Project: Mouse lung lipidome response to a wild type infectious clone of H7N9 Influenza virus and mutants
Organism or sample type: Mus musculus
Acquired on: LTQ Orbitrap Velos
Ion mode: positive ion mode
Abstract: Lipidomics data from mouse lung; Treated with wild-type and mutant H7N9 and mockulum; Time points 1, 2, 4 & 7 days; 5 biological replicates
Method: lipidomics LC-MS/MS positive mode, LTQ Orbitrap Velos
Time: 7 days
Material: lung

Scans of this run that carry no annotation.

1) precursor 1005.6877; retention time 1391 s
348.9781 205
440.2421 227
599.4364 210
633.3021 234
663.3119 269
693.4992 381
722.1729 229
725.3890 243
762.6121 287
774.8037 370
787.3708 333
790.6196 538
838.7987 239
845.5137 305
920.4264 205
931.4750 560
936.5391 214
945.7968 374
961.7714 807
962.6599 283
987.5569 999
988.5338 597

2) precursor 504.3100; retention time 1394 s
120.9663 16
145.9979 19
164.0084 17
341.3054 41
443.2540 144
461.2640 999
504.3050 162

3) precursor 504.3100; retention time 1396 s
381.3029 11
441.2798 15
443.2488 999
444.2184 37
459.3761 27
461.2497 819
462.1250 28
486.3271 197
487.3209 56

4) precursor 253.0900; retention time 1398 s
123.0938 55
137.1132 61
139.0915 33
141.1657 33
147.1470 65
151.0557 95
155.1525 31
168.9913 76
175.1192 41
177.0694 53
179.1176 40
179.9795 31
193.0313 221
195.0277 449
197.1905 65
207.2375 112
208.1003 42
210.9889 739
217.1353 241
217.7489 42
225.2169 34
235.1558 999

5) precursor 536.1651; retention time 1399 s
100.1127 15
104.1071 42
147.0656 51
149.0449 582
167.0554 123
184.0733 70
221.0844 104
223.0636 111
225.0426 46
239.0948 57
281.0514 795
283.0313 18
297.0833 14
299.0620 999
326.9659 63
341.0179 106
344.9763 230
355.0690 21
359.0290 140
415.0369 451
503.1048 25

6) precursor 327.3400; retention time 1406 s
93.1137 10
95.0856 19
97.1008 15
98.9843 999
99.9920 12
105.0323 12
109.1011 27
119.0893 14
137.1332 19
139.8706 11
153.0710 22
164.9190 17
174.9921 242
229.1031 14
233.0354 37
235.9506 12
242.8740 11
250.9992 26
251.0450 22
313.3431 13

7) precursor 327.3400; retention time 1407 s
169.0141 19
174.9165 74
197.1261 19
235.2209 25
249.2760 16
250.9106 999
251.9897 42
253.1840 87
256.2085 17
265.2363 16
267.2422 57
268.2475 22
269.1240 38
280.9864 14
282.2611 25
283.2042 23
285.2511 26
291.2829 22
293.1417 17
295.1320 28
309.1733 136
310.2354 55

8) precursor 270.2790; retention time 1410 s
100.0588 30
126.0521 40
127.8701 26
150.1859 42
157.0482 28
171.1983 31
188.1415 25
189.1422 36
192.1538 28
195.2351 42
197.1815 34
200.0817 34
210.1510 105
212.2170 39
213.0009 50
214.2259 55
225.1609 99
228.1738 54
238.2842 32
252.1974 999
253.2811 630
261.7200 28

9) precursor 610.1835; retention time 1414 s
149.0450 162
167.0553 37
184.0734 192
185.0772 39
221.0844 245
225.0427 18
239.0950 113
266.9996 47
268.9778 14
281.0515 156
283.2636 27
285.0100 283
299.0623 179
326.9641 13
344.9763 50
355.0702 999
400.9855 133
415.0365 86
418.9959 62
425.3276 17
469.3448 19
489.0588 18

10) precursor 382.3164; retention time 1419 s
87.1223 16
103.0513 999
118.9055 15
175.0687 513
176.0962 18
219.2178 16
238.2620 17
283.2454 17
308.2089 27
309.1342 20
319.2882 44
322.3167 37
323.3330 31
324.2048 17
329.3987 15
337.2275 197
338.2544 16
340.2460 17
346.2832 42
347.1470 28
364.3858 379
365.4006 118

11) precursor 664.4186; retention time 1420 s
184.0203 999
380.2171 11
398.2172 12
446.3712 12
479.4448 28
506.5420 14
521.5920 12
523.4152 109
524.3424 11
546.3959 17
549.5873 13
591.3517 17
601.4739 13
604.8056 22
606.4709 22
608.4294 94
609.3931 12
619.5204 34
620.5310 26
629.5424 40
646.4561 183
647.5341 117

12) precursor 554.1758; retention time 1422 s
209.1653 43
254.2784 21
255.2433 19
299.3458 41
343.7809 20
371.0864 999
413.4857 57
414.2373 19
451.4937 32
455.3539 21
475.8166 19
491.5219 232
492.3730 24
494.3015 22
496.4090 40
506.1725 25
509.2232 282
510.0453 38
519.1987 236
535.4409 98
536.6814 233
537.5371 650

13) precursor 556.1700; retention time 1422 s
277.2758 85
311.3240 217
316.2047 157
371.2220 191
372.2143 295
373.1808 999
393.3907 92
447.5197 86
468.4591 90
474.3491 96
480.2536 106
493.4152 405
496.4590 127
498.2854 160
510.5673 335
511.3774 149
512.2443 128
520.2661 141
521.1869 155
537.6924 303
538.4341 996
539.4097 507

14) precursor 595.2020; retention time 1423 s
317.1839 119
339.2116 188
341.0238 179
351.2138 113
373.0430 181
393.3488 109
454.4179 586
465.3045 142
479.0468 110
517.4543 121
531.3835 121
532.4734 185
535.4146 325
536.4092 176
537.4491 197
550.4485 217
559.6924 118
560.9172 119
576.5515 222
577.4352 999
578.2600 182
579.1115 326

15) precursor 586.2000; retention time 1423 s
223.0248 27
224.0431 17
225.0465 40
226.0015 20
227.0882 15
299.0300 13
357.0549 37
358.0195 24
359.0596 52
371.1013 103
372.1068 191
373.0758 955
374.0944 553
375.0763 999
375.9533 13
449.1473 23
507.1770 12
522.2509 39
523.2177 269
540.3921 26
541.1332 36
568.2094 23

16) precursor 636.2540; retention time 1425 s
183.9773 268
305.2473 72
309.2241 57
353.2636 89
355.1348 54
371.0623 999
451.3944 102
495.3448 118
519.2246 137
524.4399 357
537.1426 67
561.5058 90
573.4483 108
576.3629 71
578.5728 80
579.2850 83
591.4420 687
592.4780 140
617.5555 271
618.4338 510
619.4381 88
627.7067 51

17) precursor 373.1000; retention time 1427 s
91.0587 13
107.1262 12
122.9223 14
149.0448 34
192.0198 16
264.0393 13
266.9997 39
267.9992 24
268.9962 183
270.9753 30
283.0482 44
283.2636 33
284.2682 16
285.0096 270
286.0103 156
287.0071 999
299.0679 16
301.0594 75
341.0345 40
356.0709 23
357.0680 672

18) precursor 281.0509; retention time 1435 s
105.0326 28
111.1061 29
121.0634 30
123.0686 36
137.1427 31
165.1448 38
169.1030 44
173.0470 37
195.2442 38
197.1889 34
205.1847 37
207.0858 106
209.0943 64
221.1344 70
223.1770 90
235.1754 105
239.1522 58
245.1801 264
253.1473 65
262.1974 33
263.1634 999
264.2036 112

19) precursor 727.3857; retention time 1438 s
325.2186 61
581.4436 80
586.5234 88
607.5459 153
611.6000 64
629.6021 999
635.5071 63
637.4645 56
639.5203 62
640.8171 131
643.4514 59
651.4763 97
664.3148 54
667.5071 199
668.6221 181
669.4664 525
682.4290 67
691.3959 79
695.4640 70
708.8793 113
709.5571 360
710.5209 59

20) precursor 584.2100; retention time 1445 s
222.9795 36
224.0373 13
224.9993 17
299.2043 12
355.0852 22
356.1409 11
357.1325 62
371.0954 385
372.0671 279
373.0959 999
374.1538 14
447.1439 24
520.3514 15
521.1119 152
538.5006 20
539.1782 19

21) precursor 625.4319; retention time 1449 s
203.2094 66
219.1459 466
296.1324 72
339.2386 242
369.3790 143
407.3410 78
431.3190 74
437.4337 120
440.4512 376
484.5325 362
533.5407 78
561.6028 79
562.5746 148
565.4502 205
567.2607 482
579.8483 117
580.4843 234
581.4194 81
589.3998 82
590.5141 139
607.4258 999
608.3659 228

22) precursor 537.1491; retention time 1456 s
92.1128 75
149.0448 789
150.0433 103
167.0553 138
168.0549 87
221.0846 93
222.0852 97
223.0640 164
224.0620 127
281.0511 807
282.0521 677
299.0620 950
300.0626 999
322.9490 76
342.0198 123
342.9249 62
344.9747 254
345.9760 244
359.0300 83
360.0293 222
415.0376 213
416.0374 781

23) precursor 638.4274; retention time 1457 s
97.0630 32
100.1123 999
101.1155 216
103.8637 31
141.0117 27
165.1918 27
172.9840 27
177.0516 25
184.0729 85
195.0362 45
221.8484 27
248.9767 31
260.8968 30
287.7046 26
301.2115 143
327.3076 34
488.0382 29
526.1840 64
527.1871 172
560.1273 30
582.2449 118
583.2485 455

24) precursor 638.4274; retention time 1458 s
341.1903 53
372.1155 36
373.1075 37
373.9735 61
454.4143 88
498.3861 46
499.1960 39
558.5636 44
576.4778 118
579.0627 65
581.3383 74
582.3405 221
583.2542 999
584.2679 74
593.7126 112
594.5421 267
595.4086 43
596.3154 48
603.4585 49
620.6665 78
621.4711 330
622.3707 100

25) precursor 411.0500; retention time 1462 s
217.0181 999
327.0793 31
369.1248 31

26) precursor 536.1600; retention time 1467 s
100.1122 24
147.0653 34
149.0449 454
167.0555 85
221.0841 128
223.0636 83
225.0433 18
239.0951 47
281.0513 793
283.0285 11
297.0816 26
299.0620 999
326.9661 39
341.0177 96
344.9762 128
355.0688 18
359.0288 141
415.0367 620
503.1071 97

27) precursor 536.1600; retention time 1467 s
281.0233 252
395.3536 12
415.1758 10
473.3475 10
491.1748 33
503.1132 353
519.1100 999
520.0543 16

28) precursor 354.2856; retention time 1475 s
103.0780 999
175.0850 773
267.0869 168
285.1776 12
294.2498 16
295.2372 27
309.3108 47
313.1646 27
318.2941 14
336.2954 115
337.2486 380

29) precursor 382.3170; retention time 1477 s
101.1207 25
103.0625 999
175.0993 426
209.2475 17
211.1227 19
265.1523 20
277.3025 19
294.3225 28
301.3312 18
309.2488 15
311.2914 28
322.3981 64
323.2745 35
325.2224 44
327.0412 34
337.2749 203
340.3956 23
341.2325 78
346.3333 52
347.4137 15
364.3424 344
365.3594 111

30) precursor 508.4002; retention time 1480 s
141.1370 25
149.0733 11
157.1898 12
167.0376 18
289.1527 34
305.2035 18
307.1810 405
367.3434 34
421.2960 27
443.2819 10
445.3001 999
446.1964 12
448.4266 18
450.3746 18
463.2811 375
464.4287 11
490.4408 97
491.3141 31

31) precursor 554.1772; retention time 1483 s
327.2459 97
371.1123 89
411.4626 97
413.3787 173
417.3154 99
421.4253 114
445.2613 125
455.4064 157
463.4474 131
473.4924 310
491.4619 977
494.4535 154
495.4808 105
496.3843 247
508.7740 503
509.4727 999
510.4123 582
518.3149 191
519.4545 94
535.4276 217
536.5311 787
537.4734 688

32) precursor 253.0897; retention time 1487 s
112.9964 33
121.0323 23
123.0773 29
141.0688 33
153.0605 24
165.0814 23
169.0033 50
175.0985 35
177.0741 35
179.0810 46
181.1390 33
183.0627 46
193.0335 125
194.0661 34
194.9657 477
197.0573 56
207.1403 161
210.9137 656
217.1361 225
225.0961 33
235.0865 999
235.7329 70

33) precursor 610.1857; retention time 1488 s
100.1124 14
147.0654 11
149.0450 161
167.0554 35
184.0734 42
221.0843 285
225.0426 24
239.0948 124
266.9985 50
281.0513 135
285.0099 291
299.0620 180
326.9663 10
344.9767 57
355.0700 999
373.0810 12
400.9846 120
415.0368 99
418.9957 63
425.3260 23
489.0541 22

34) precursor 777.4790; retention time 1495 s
133.1012 20
135.0803 201
149.0960 97
155.1355 20
163.1478 36
184.0731 255
189.1271 62
191.1429 999
194.8537 22
244.7828 21
268.0895 21
296.1516 21
318.1472 37
323.2039 34
377.2428 29
437.9783 21
603.9041 25

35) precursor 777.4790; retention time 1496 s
184.0901 20
191.0829 18
321.2000 38
377.2171 92
422.3604 22
463.3152 28
508.1966 55
528.2598 37
584.2504 39
592.6432 122
640.4324 131
678.6046 20
679.8180 22
692.4734 22
696.4030 999
697.5165 29
698.5078 50
714.4824 60
717.5020 18
719.6154 19
741.5045 21
759.5115 147

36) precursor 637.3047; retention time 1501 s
100.1122 27
147.1172 14
165.0313 25
184.0733 92
239.0466 13
241.0624 13
297.1251 24
337.0233 76
353.1875 192
393.0863 191
427.2817 11
469.1171 50
525.1777 446
581.2391 999
581.3269 57

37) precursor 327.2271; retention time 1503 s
133.0485 31
137.0638 40
174.9980 103
181.1782 15
197.1445 25
231.2574 12
235.2592 14
239.1356 17
249.1414 14
250.9540 999
251.7901 32
253.0678 38
267.1823 54
268.2229 17
269.2714 14
282.2147 20
285.2143 24
291.2366 14
295.2794 21
299.3575 16
309.2238 159
310.2896 35

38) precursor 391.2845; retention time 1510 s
113.1004 350
148.9436 956
166.9782 217
167.8377 12
247.1115 16
251.0977 12
253.1993 11
261.1048 198
262.2078 10
275.2912 16
279.1539 999
279.9928 17
293.1757 14
294.3155 27
317.3731 11
328.2962 17
331.2291 15
335.2502 11
346.3294 45
349.2815 15
373.3833 114
374.2954 13

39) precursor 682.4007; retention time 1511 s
165.0312 19
241.0626 14
297.1252 23
353.1877 306
525.2177 73
581.2808 507
637.3419 999

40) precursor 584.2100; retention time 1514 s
223.1021 37
229.0743 26
283.1334 25
356.0894 31
357.1388 33
371.0505 346
372.0799 262
373.0461 999
431.2220 26
443.1770 26
447.2032 50
449.0733 59
503.3884 83
520.2518 51
521.2406 434
524.4137 38
526.3682 54
527.6875 27
538.4740 77
539.4100 75
566.2438 159
567.4141 124

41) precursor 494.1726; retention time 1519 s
141.0863 40
184.1137 75
185.0714 34
293.2413 55
307.2126 78
364.2997 88
376.0284 38
397.4051 35
409.2569 36
419.3275 36
420.2165 38
421.2495 47
431.2187 408
433.3372 60
434.3891 90
435.3727 51
436.3978 51
445.1554 125
449.3456 999
475.5464 313
476.4319 610
477.2912 120

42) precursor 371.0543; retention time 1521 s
111.0157 11
129.0436 39
147.0100 25
194.9614 88
241.0413 36
259.0876 117
268.2424 10
269.0540 15
294.9377 46
310.2788 39
311.1184 51
315.2614 10
325.3359 11
326.1841 14
328.0894 10
328.9762 363
329.9714 13
352.3094 21
353.1107 95
355.0219 999
355.7647 16

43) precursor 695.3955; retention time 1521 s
100.1117 58
116.0569 42
138.8418 50
159.0900 41
184.0730 404
250.7797 43
325.9484 40
353.1897 183
457.8547 43
506.3506 68
536.8610 47
581.2792 372
637.3417 999

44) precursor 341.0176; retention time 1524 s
173.0513 48
187.0709 82
200.9943 34
211.0832 43
215.1823 43
227.1149 35
228.8512 39
243.1727 33
267.2286 66
271.1270 62
281.1886 174
282.1996 44
283.1794 40
285.2465 140
295.1744 56
296.1771 76
299.1518 141
322.2796 137
323.2669 186
324.9781 999
325.9656 136
337.0970 39

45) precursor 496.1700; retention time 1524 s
104.1271 53
184.0825 222
269.0298 14
307.1373 22
309.3151 29
355.2429 55
356.9839 15
379.6797 15
415.3457 29
425.2953 70
433.3557 80
435.0974 14
436.2675 43
437.3557 16
447.1032 97
450.6745 56
451.4320 74
452.3507 19
459.3410 16
477.4212 39
478.3216 999
479.3706 70

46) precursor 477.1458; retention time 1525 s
123.1386 64
193.2194 79
251.2397 53
283.2173 90
337.3040 54
361.3381 87
377.2784 52
379.1475 60
388.2955 73
389.3360 46
403.1703 61
414.2137 54
417.3042 194
419.3692 91
421.3110 70
431.3972 59
432.3425 85
433.2639 86
435.2718 72
458.4322 153
459.3542 999
460.3510 752

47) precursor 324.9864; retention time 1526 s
135.1563 56
137.0308 57
151.1229 95
163.2122 47
169.1059 43
183.1972 47
195.0970 60
209.0624 58
212.1510 47
239.2149 40
251.2702 59
261.2212 64
265.1932 92
267.1998 136
268.3247 105
279.3174 144
280.2314 102
281.2209 85
283.0088 72
289.3256 201
306.3751 234
307.2755 999

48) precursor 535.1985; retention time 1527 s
195.0434 54
341.1751 310
373.6638 59
405.4175 47
423.4301 55
446.4101 71
447.3362 60
458.0930 79
459.2836 62
472.2271 68
475.4039 228
476.2564 76
477.2021 70
490.4231 131
491.4350 51
494.1310 80
498.7791 82
516.7698 275
517.4509 999
518.3868 89
519.0187 57
526.1260 56

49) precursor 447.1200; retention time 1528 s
97.9672 26
100.9039 25
149.0448 380
151.0419 157
167.0552 95
225.0437 67
227.0361 66
243.1557 25
259.0133 113
326.9831 90
341.0180 125
342.0186 117
343.0154 577
344.9923 38
359.0284 166
360.0296 137
361.0259 999
391.1057 57

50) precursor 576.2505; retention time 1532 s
184.0409 116
263.2854 127
391.3520 131
392.4291 99
413.3129 133
435.3591 139
445.1830 238
446.3376 107
477.2872 145
478.4778 103
488.3781 112
495.3972 125
513.3827 161
515.6697 101
518.3976 235
519.6245 93
531.4894 264
532.5214 149
557.5287 133
558.4431 999
559.4570 775
560.1967 102

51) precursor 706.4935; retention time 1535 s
184.0272 999
185.0722 16
431.2292 17
478.3250 18
521.4290 37
560.4409 16
561.8313 24
565.4388 34
576.5869 29
625.3925 25
632.1761 16
643.4791 51
647.8875 45
648.5459 192
661.6019 32
662.6483 32
674.3923 23
676.3046 32
684.1967 17
688.5042 227
689.4109 16
697.4829 17

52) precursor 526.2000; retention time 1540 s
184.1081 22
185.0854 11
341.3178 21
373.0669 11
421.3188 12
447.2207 36
448.1903 108
449.1388 999
449.9875 31
463.4355 41
465.3254 22
481.4475 97
491.2520 14
507.3972 88
508.3645 208
509.5012 44

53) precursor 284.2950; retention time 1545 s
95.1164 22
143.0901 12
153.0925 13
156.0702 18
158.1289 18
166.1569 13
170.1928 13
193.1312 15
202.1538 14
209.8234 19
221.1626 24
224.1243 22
225.0859 16
238.1595 14
239.1440 216
240.2157 34
242.2390 33
248.1802 38
252.2082 17
266.2117 179
267.1893 98
284.2922 999

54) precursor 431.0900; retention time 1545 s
98.9843 197
147.0661 27
149.0449 400
150.0436 50
151.0416 123
167.0555 71
169.0523 33
208.9529 40
225.0429 48
227.0393 33
311.2946 119
312.2978 27
325.9867 17
326.9841 68
341.0182 133
342.0189 140
343.0159 638
344.9963 37
359.0290 191
360.0291 208
361.0263 999
431.0876 75

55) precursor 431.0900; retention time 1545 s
311.2868 48
312.3409 13
318.9034 28
320.9078 66
341.0087 190
342.0529 219
342.9783 999
360.9593 30
413.3329 11
415.0244 27

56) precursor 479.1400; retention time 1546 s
194.9868 44
213.1131 97
267.2805 59
279.2321 67
307.1656 63
321.1667 46
349.2877 90
391.3651 69
416.3293 53
417.3128 61
419.2473 230
421.3575 138
423.3369 301
433.3753 149
434.3837 135
443.2404 107
460.4321 77
461.3758 999
462.3320 81
463.1120 55
467.7672 56
470.3382 61

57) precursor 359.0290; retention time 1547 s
165.0896 63
197.0613 87
213.2249 97
239.1378 99
245.2689 74
253.1399 118
255.1211 63
256.2305 79
269.1516 108
271.1723 146
295.2652 113
296.2658 86
298.9734 199
312.0205 99
313.3472 195
314.2425 587
315.2214 105
317.2589 245
323.3183 165
331.2818 83
341.2300 999
342.3075 482

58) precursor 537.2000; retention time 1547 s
104.1066 69
147.0657 76
149.0449 844
150.0437 178
167.0550 142
221.0849 136
222.0857 81
223.0626 87
224.0645 84
239.0933 50
281.0514 658
282.0518 806
299.0616 788
300.0624 999
327.9656 72
342.0192 103
344.9754 196
345.9764 286
359.0287 74
360.0282 177
415.0375 117
416.0370 519

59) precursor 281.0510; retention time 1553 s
105.0372 55
111.0986 33
123.1208 44
137.1299 43
139.0951 29
143.0600 33
165.1118 54
169.0516 34
197.2187 35
205.1381 28
206.1230 26
207.1553 32
209.0954 30
211.1270 36
221.1588 188
236.2093 58
239.0995 71
245.2391 253
253.2682 31
262.0972 55
263.1957 999
264.2735 103

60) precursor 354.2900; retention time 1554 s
103.0560 999
163.1348 11
175.0484 716
175.7949 13
267.0002 159
285.1011 10
294.2742 14
296.2050 19
309.0741 41
318.3379 12
336.2359 104
337.2103 301
339.1028 17

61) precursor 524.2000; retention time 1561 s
184.0045 213
339.3254 30
445.3248 24
446.2839 46
447.1193 599
447.9409 17
461.3286 22
463.4527 10
469.2303 10
478.7315 23
479.3984 45
506.3760 999
507.3119 54

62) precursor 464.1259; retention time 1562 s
113.0959 27
123.0537 29
153.0414 23
171.1592 50
310.3359 51
333.1906 35
334.2847 49
383.3113 43
390.4475 29
400.2276 31
401.2888 105
403.1385 39
404.3489 59
405.2871 38
406.1734 44
419.2052 410
427.7117 27
428.7342 48
429.3878 28
445.4461 146
446.2686 421
447.1027 999

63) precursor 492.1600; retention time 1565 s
141.0138 82
289.1697 35
297.3158 20
307.3416 13
338.2840 124
341.9679 12
362.3285 19
404.0409 21
417.3000 14
429.3752 33
431.7579 12
432.3682 22
434.2564 25
446.5155 58
447.3283 999
448.1364 25
449.3788 18
457.3643 24
460.3508 17
473.4468 37
474.3505 497
475.3526 50
